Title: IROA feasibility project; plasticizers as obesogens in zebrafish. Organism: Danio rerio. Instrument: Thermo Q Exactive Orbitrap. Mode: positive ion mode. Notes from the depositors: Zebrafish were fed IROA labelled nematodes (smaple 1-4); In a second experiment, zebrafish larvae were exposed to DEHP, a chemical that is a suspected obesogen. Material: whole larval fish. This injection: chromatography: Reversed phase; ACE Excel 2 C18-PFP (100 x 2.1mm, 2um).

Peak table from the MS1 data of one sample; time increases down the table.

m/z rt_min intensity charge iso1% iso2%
219.195 12.72 1.1e5 1 16 -
236.222 12.72 7.7e4 1 13 -
317.268 12.72 4.3e4 - - -
244.226 12.75 5.2e4 - - -
200.237 12.75 7.0e4 1 12 -
186.185 12.77 5.8e4 - - -
339.152 12.77 4.8e4 1 19 -
187.585 12.77 4.5e4 - - -
196.591 12.77 8.2e4 2 23 -
225.148 12.77 7.3e4 1 16 -
79.018 12.78 1.5e5 - - -
415.212 12.78 1.2e5 1 28 -
432.237 12.78 7.6e4 1 28 -
460.269 12.78 6.8e4 1 26 -
437.193 12.79 2.5e5 1 28 4
339.250 12.79 7.3e4 1 21 -
453.168 12.79 6.0e4 1 28 -
281.247 12.79 1.5e5 1 18 -
299.256 12.79 1.4e5 1 21 -
171.138 12.79 1.3e5 1 12 -
153.127 12.79 7.1e4 - - -
334.294 12.79 4.9e4 1 20 -
79.018 12.80 1.4e5 - - -
219.138 12.80 4.3e4 2 22 -
297.081 12.80 1.9e5 1 28 16
223.063 12.80 1.6e5 - - -
332.119 12.80 1.2e5 1 30 19
197.537 12.80 1.0e5 2 26 -
315.092 12.80 5.8e4 1 25 -
219.174 12.81 1.3e5 1 15 -
367.172 12.81 4.3e4 1 28 -
89.507 12.82 6.7e4 - - -
183.174 12.83 4.9e4 - - -
79.018 12.83 1.3e5 - - -
79.018 12.86 1.3e5 - - -
353.144 12.87 4.5e4 1 33 -
227.200 12.87 1.8e5 1 13 -
249.182 12.87 1.4e5 1 13 -
244.226 12.87 4.8e4 - - -
200.201 12.88 1.2e5 1 14 -
223.169 12.88 5.0e4 - - -
227.128 12.89 1.2e5 1 13 -
227.164 12.89 1.2e5 1 15 -
249.109 12.89 8.5e4 1 15 -
209.154 12.89 4.7e4 1 18 -
338.289 12.89 4.2e4 - - -
251.164 12.91 2.7e5 1 16 -
288.289 12.91 5.7e4 1 22 -
231.158 12.92 6.1e4 - - -
253.141 12.92 5.4e4 - - -
79.018 12.92 1.3e5 - - -
299.220 12.92 1.2e5 1 15 -
277.237 12.92 1.1e5 1 21 -
294.262 12.93 1.1e5 1 18 -
528.410 12.94 6.6e4 1 28 -
323.219 12.94 6.6e4 1 18 -
526.294 12.94 4.8e4 1 34 -
258.279 12.96 1.4e5 1 16 -
185.153 12.96 8.2e4 1 14 -
265.179 12.96 9.1e4 1 18 -
219.138 12.97 1.6e5 2 24 -
339.250 12.97 2.8e5 1 20 -
317.268 12.97 2.2e5 1 19 -
334.294 12.97 1.4e5 1 18 -
263.237 12.97 5.8e4 1 23 -
484.382 12.97 1.1e5 1 28 -
89.507 12.98 6.0e4 - - -
656.492 12.98 4.6e4 - - -
233.210 12.99 2.7e5 1 14 -
250.238 12.99 7.3e4 1 16 -
215.163 12.99 6.5e4 - - -
241.107 13.00 7.4e4 - - -
200.201 13.00 4.4e4 - - -
233.190 13.01 1.1e5 1 15 -
79.018 13.01 1.2e5 - - -
90.507 13.01 4.5e4 - - -
440.358 13.02 1.6e5 1 24 -
227.200 13.03 6.8e4 - - -
104.107 13.04 1.4e5 - - -
568.337 13.04 1.3e5 1 35 9
89.507 13.04 5.9e4 - - -
378.213 13.04 4.6e4 1 23 -
79.018 13.04 1.2e5 - - -
256.263 13.04 5.1e4 - - -
281.172 13.05 7.2e4 1 14 -
379.304 13.07 5.7e4 - - -
396.332 13.07 2.5e5 1 22 4
401.288 13.07 8.1e4 1 25 -
90.507 13.07 4.9e4 - - -
197.190 13.07 7.5e4 1 15 -
457.203 13.08 4.3e4 - - -
307.188 13.09 5.7e4 1 21 -
79.018 13.10 1.2e5 - - -
252.196 13.10 4.6e4 - - -
179.106 13.11 3.1e5 1 13 -
89.507 13.11 6.0e4 - - -
335.279 13.12 1.3e5 1 22 -
352.304 13.13 2.5e5 1 18 -
357.261 13.13 1.2e5 1 17 -
89.507 13.13 6.3e4 - - -
141.091 13.13 5.8e4 - - -
196.151 13.15 3.4e5 - - -
295.190 13.15 3.1e5 1 19 -
317.172 13.15 1.4e5 1 18 -
217.122 13.15 1.1e5 1 14 -
197.153 13.16 1.7e5 1 11 -
291.252 13.17 1.8e5 1 17 -
214.253 13.17 1.1e5 1 17 -
484.383 13.17 6.4e4 1 30 -
308.279 13.17 2.3e5 1 19 -
313.233 13.17 2.0e5 1 20 -
221.117 13.20 5.1e4 1 15 -
440.358 13.21 9.6e4 - - -
163.075 13.21 5.3e4 - - -
89.507 13.21 5.9e4 - - -
253.179 13.22 6.9e4 1 17 -
79.018 13.22 9.3e4 - - -
264.253 13.23 4.7e4 1 16 -
269.209 13.24 1.7e5 1 16 -
89.507 13.24 5.6e4 - - -
247.226 13.25 1.2e5 1 17 -
79.018 13.25 1.0e5 - - -
107.049 13.25 9.0e4 - - -
205.122 13.25 7.4e4 1 16 -
149.059 13.25 7.2e4 1 14 -
230.247 13.26 3.0e5 1 14 -
396.332 13.27 1.3e5 1 27 -
79.018 13.27 1.2e5 - - -
115.075 13.27 5.2e4 - - -
714.537 13.27 4.6e4 - - -
401.288 13.27 4.5e4 1 27 -
259.189 13.30 7.0e4 1 16 -
89.507 13.30 6.1e4 - - -
129.055 13.30 4.2e4 - - -
315.196 13.31 4.9e4 1 26 -
255.231 13.32 4.8e4 - - -
352.305 13.33 1.5e5 1 21 -
335.279 13.33 7.9e4 1 21 -
357.261 13.33 6.5e4 1 27 -
70.013 13.33 1.2e5 - - -
79.018 13.33 9.7e4 - - -
193.122 13.34 4.8e4 - - -
129.070 13.35 4.6e4 - - -
221.117 13.35 1.0e5 1 15 -
89.506 13.36 5.5e4 - - -
383.166 13.36 2.0e5 1 19 -
79.018 13.36 9.3e4 - - -
378.212 13.36 6.9e4 1 23 -
308.279 13.38 1.4e5 1 20 -
313.234 13.38 1.3e5 1 20 -
291.252 13.38 1.2e5 1 20 -
267.172 13.39 1.9e5 1 14 -
79.018 13.39 9.0e4 - - -
289.154 13.39 4.1e4 - - -
89.507 13.40 5.7e4 - - -
178.568 13.40 1.3e5 2 20 -
149.059 13.40 8.9e4 1 10 -
121.028 13.40 4.1e4 - - -
70.013 13.41 1.2e5 - - -
90.507 13.43 4.6e4 - - -
89.507 13.44 4.9e4 - - -
200.201 13.45 1.2e5 1 13 -
396.332 13.46 1.2e5 1 25 -
247.226 13.47 8.1e4 1 17 -
378.213 13.47 6.9e4 1 23 -
383.165 13.47 4.2e4 1 21 -
301.215 13.47 1.1e5 1 23 -
79.018 13.47 8.4e4 - - -
89.507 13.48 5.1e4 - - -
182.190 13.48 4.7e4 - - -
269.209 13.49 1.7e5 1 16 -
79.018 13.49 9.0e4 - - -
131.533 13.51 6.9e4 - - -
167.142 13.51 5.3e4 - - -
185.153 13.52 1.1e5 1 12 -
249.184 13.52 9.2e4 1 20 -
79.018 13.52 8.7e4 - - -
89.507 13.52 5.5e4 - - -
335.279 13.52 2.8e5 1 19 -
355.223 13.52 5.4e4 1 19 -
357.261 13.53 2.3e5 1 20 -
167.034 13.55 3.4e5 1 8 -
79.018 13.55 9.0e4 - - -
155.070 13.57 6.7e4 - - -
149.059 13.59 1.3e5 1 13 -
79.018 13.59 8.3e4 - - -
322.271 13.59 8.2e4 1 22 -
229.143 13.59 7.3e4 - - -
315.122 13.59 5.7e4 1 20 -
336.309 13.59 5.2e4 1 23 -
282.279 13.59 7.6e4 1 21 -
228.269 13.59 2.0e5 1 17 -
428.890 13.59 4.5e4 - - -
430.889 13.60 7.9e4 1 11 87
199.169 13.61 1.7e5 1 13 -
181.159 13.61 4.7e4 1 19 -
444.307 13.62 1.8e5 1 25 -
457.302 13.62 7.5e4 1 25 -
437.205 13.62 7.0e4 1 19 11
430.292 13.62 5.1e4 1 21 -
499.314 13.62 4.8e4 1 24 -
271.227 13.63 9.0e4 1 19 -
79.018 13.63 8.1e4 - - -
90.507 13.63 4.3e4 - - -
70.013 13.64 8.5e4 - - -
324.286 13.65 2.7e5 1 20 -
264.253 13.66 1.2e5 1 16 -
153.127 13.68 4.2e4 - - -
170.097 13.69 8.0e4 - - -
251.128 13.70 5.7e4 1 15 -
89.506 13.71 4.6e4 - - -
258.279 13.72 2.5e5 1 18 -
110.522 13.72 4.4e4 - - -
282.279 13.73 7.3e4 1 20 -
322.271 13.73 7.2e4 1 19 -
240.232 13.74 9.4e4 - - -
211.206 13.74 5.1e4 1 15 -
81.521 13.77 3.0e5 - - -
117.070 13.77 4.7e4 - - -
297.241 13.78 7.0e4 1 19 -
319.223 13.78 5.4e4 - - -
255.232 13.78 4.3e4 1 23 -
79.018 13.79 7.5e4 - - -
370.200 13.80 7.0e4 1 22 -
81.521 13.80 2.9e5 - - -
251.069 13.80 2.2e5 1 17 -
325.144 13.80 1.2e5 1 26 -
267.195 13.81 8.2e4 1 16 -
197.096 13.81 6.9e4 1 18 -
89.507 13.81 4.8e4 - - -
221.117 13.81 7.0e4 1 17 -
79.018 13.83 6.6e4 - - -
219.175 13.84 8.6e4 1 14 -
271.227 13.84 7.1e4 1 17 -
260.201 13.84 4.3e4 1 19 -
237.184 13.85 5.2e4 1 18 -
125.060 13.85 4.1e4 - - -
89.507 13.88 4.1e4 - - -
297.081 13.91 1.7e5 1 25 17
445.254 13.91 1.1e5 1 31 -
167.055 13.91 1.0e5 - - -
190.071 13.91 9.1e4 - - -
427.068 13.91 8.4e4 1 34 23
406.139 13.91 7.9e4 1 38 22
149.045 13.91 7.3e4 - - -
223.063 13.91 1.5e5 - - -
405.263 13.91 6.9e4 1 26 -
420.155 13.91 5.5e4 1 36 -
321.239 13.92 4.8e4 1 23 -
299.256 13.92 4.5e4 - - -
281.247 13.92 5.4e4 1 21 -
221.153 13.92 4.5e4 - - -
271.227 13.93 5.6e4 1 21 -
79.018 13.96 5.6e4 - - -
355.283 13.96 4.5e4 1 26 -
255.232 13.96 6.5e4 1 16 -
377.266 13.96 5.8e4 1 26 -
79.018 13.97 6.1e4 - - -
327.251 13.97 5.9e4 1 20 -
237.184 13.97 5.4e4 1 16 -
322.294 13.98 6.3e4 1 27 -
305.267 13.98 6.1e4 1 17 -
225.221 14.00 4.7e4 1 17 -
325.144 14.01 1.5e5 1 24 -
703.215 14.03 4.6e4 - - -
271.227 14.04 5.8e4 1 18 -
84.058 14.04 4.1e4 - - -
707.166 14.06 5.2e4 1 64 51
197.153 14.06 4.1e4 - - -
79.018 14.06 5.8e4 - - -
410.348 14.07 8.1e4 1 25 -
209.154 14.07 1.8e5 1 11 -
153.091 14.07 1.2e5 1 10 -
702.215 14.07 6.5e4 - - -
327.077 14.08 1.0e5 1 22 -
81.521 14.11 1.9e5 - - -
295.227 14.13 4.5e4 1 22 -
283.224 14.14 1.5e5 1 16 -
261.242 14.14 1.0e5 1 17 -
349.294 14.14 1.0e5 1 25 -
79.018 14.14 5.1e4 - - -
366.320 14.15 2.1e5 1 22 4
371.277 14.15 7.8e4 1 29 -
300.290 14.15 4.7e4 1 25 -
363.220 14.16 2.4e5 1 20 4
283.262 14.16 6.2e4 1 18 -
271.227 14.16 5.0e4 1 19 -
385.201 14.16 4.4e4 1 18 -
84.058 14.17 4.3e4 - - -
199.169 14.18 9.6e4 1 15 -
85.076 14.18 7.9e4 - - -
306.205 14.20 9.7e4 1 23 -
316.321 14.20 7.2e4 1 26 -
161.096 14.20 2.9e5 1 11 -
315.135 14.20 2.2e5 1 19 6
81.521 14.20 1.9e5 - - -
255.232 14.20 9.2e4 1 19 -
335.234 14.20 7.6e4 1 17 -
337.211 14.20 7.3e4 1 22 -
336.215 14.20 7.3e4 - - -
320.220 14.20 4.7e4 - - -
163.075 14.20 4.2e4 - - -
175.112 14.21 4.9e4 - - -
322.293 14.22 2.5e5 1 20 -
305.267 14.22 1.8e5 1 19 -
327.250 14.22 1.7e5 1 18 -
365.265 14.22 5.1e4 1 26 -
213.185 14.23 6.6e4 1 13 -
84.058 14.23 4.5e4 - - -
546.401 14.24 4.2e4 1 38 -
283.262 14.28 1.1e5 1 20 -
365.135 14.29 1.0e5 1 20 -
343.154 14.29 4.2e4 1 25 -
233.190 14.29 1.1e5 1 16 -
163.075 14.29 1.1e5 1 11 -
251.200 14.29 5.3e4 1 16 -
218.153 14.30 9.1e4 - - -
502.371 14.31 5.8e4 1 32 -
283.224 14.32 2.5e5 1 17 -
261.242 14.32 2.4e5 1 17 -
278.269 14.32 1.0e5 1 16 -
269.247 14.35 2.5e5 1 19 -
291.229 14.35 1.2e5 1 18 -
286.273 14.35 5.2e4 1 30 -
283.262 14.35 6.2e4 1 24 -
195.174 14.36 5.6e4 1 19 -
458.346 14.38 1.0e5 1 29 -
85.076 14.39 6.2e4 - - -
81.521 14.40 1.3e5 - - -
414.322 14.44 1.4e5 1 27 -
419.278 14.44 6.5e4 1 25 -
84.058 14.44 4.3e4 - - -
241.215 14.44 4.4e4 - - -
299.200 14.44 4.3e4 1 25 -
316.321 14.45 5.8e4 1 28 -
300.290 14.45 5.6e4 1 21 -
328.320 14.45 5.5e4 - - -
484.255 14.45 5.0e4 1 26 -
283.262 14.46 2.4e5 1 20 -
310.309 14.46 6.6e4 1 26 -
265.252 14.46 4.3e4 - - -
350.303 14.46 7.5e4 1 20 -
221.153 14.48 6.2e4 - - -
81.521 14.49 1.2e5 - - -
614.484 14.49 7.1e4 1 34 -
370.295 14.51 1.3e5 1 25 -
375.251 14.51 8.8e4 1 22 -
227.128 14.52 4.8e4 1 14 -
84.058 14.52 4.3e4 - - -
262.143 14.54 2.8e5 1 15 -
203.107 14.54 1.8e5 1 18 -
161.096 14.54 5.8e4 - - -
84.058 14.54 4.3e4 - - -
273.184 14.54 6.6e4 1 24 -
570.456 14.56 1.2e5 1 32 -
350.303 14.57 6.2e4 1 22 -
84.058 14.57 4.5e4 - - -
310.309 14.57 7.1e4 1 21 -
221.153 14.58 9.3e4 1 18 -
88.076 14.59 1.5e5 - - -
81.521 14.59 9.9e4 - - -
265.252 14.59 4.1e4 - - -
283.262 14.59 2.0e5 1 21 -
468.388 14.59 6.9e4 1 30 -
343.154 14.60 3.1e5 1 21 4
360.180 14.61 1.7e5 1 18 -
297.241 14.61 9.4e4 1 22 -
331.223 14.61 6.5e4 1 23 -
526.431 14.63 2.1e5 1 28 6
403.247 14.63 1.2e5 1 24 -
273.206 14.64 9.1e4 1 15 -
295.188 14.64 5.2e4 1 18 -
171.138 14.65 4.1e4 - - -
443.238 14.66 8.8e4 1 28 -
343.286 14.66 5.4e4 - - -
424.364 14.67 1.1e5 1 25 -
299.257 14.69 8.9e4 1 23 -
482.405 14.71 3.0e5 1 29 5
487.357 14.71 5.9e4 1 23 -
465.378 14.71 4.4e4 1 31 -
335.124 14.72 3.2e5 1 24 3
91.054 14.72 8.6e4 - - -
358.200 14.72 4.3e4 1 28 -
190.050 14.73 7.1e4 - - -
275.258 14.73 1.9e5 1 16 -
297.239 14.73 1.3e5 1 18 -
324.217 14.73 7.9e4 1 24 -
283.262 14.74 4.5e4 - - -
84.058 14.74 4.4e4 - - -
228.269 14.75 8.7e4 1 20 -
363.308 14.75 6.9e4 1 23 -
385.290 14.75 6.4e4 1 20 -
380.335 14.76 1.8e5 1 22 -
84.058 14.77 4.6e4 - - -
85.076 14.78 7.9e4 - - -
443.334 14.78 1.4e5 1 24 6
81.521 14.78 7.5e4 - - -
421.353 14.79 8.0e4 1 30 -
213.185 14.79 4.8e4 - - -
228.232 14.81 1.8e5 1 16 -
